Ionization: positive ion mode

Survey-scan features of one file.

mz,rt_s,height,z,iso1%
776.749,45,8.5e1,-,-
754.762,45,8.3e1,-,-
789.751,45,8.2e1,-,-
427.891,45,7.6e1,-,-
697.768,45,7.6e1,-,-
698.770,45,7.4e1,-,-
545.824,45,7.4e1,-,-
126.990,45,7.3e1,-,-
232.921,45,7.2e1,-,-
738.756,45,7.1e1,-,-
747.764,45,6.8e1,-,-
637.792,45,6.7e1,-,-
623.797,45,6.7e1,-,-
145.016,45,6.7e1,-,-
561.820,45,6.5e1,-,-
761.742,45,6.5e1,-,-
630.802,45,6.4e1,-,-
825.730,45,6.4e1,-,-
964.684,45,6.2e1,-,-
332.884,45,5.7e1,-,-
883.717,45,5.5e1,-,-
949.694,45,5.4e1,-,-
841.721,45,5.4e1,-,-
919.703,45,5.3e1,1,92
869.728,45,5.1e1,-,-
944.684,45,5.0e1,-,-
514.868,45,5.0e1,-,-
948.690,45,4.9e1,-,-
845.729,45,4.5e1,-,-
938.683,45,4.5e1,-,-
674.786,45,1.3e2,-,-
243.011,45,1.2e2,-,-
430.851,45,1.2e2,-,-
705.768,45,9.7e1,-,-
632.795,45,9.0e1,-,-
348.859,45,8.8e1,-,-
755.753,45,7.4e1,-,-
631.788,45,7.1e1,-,-
783.734,45,7.0e1,-,-
827.725,45,6.8e1,1,83
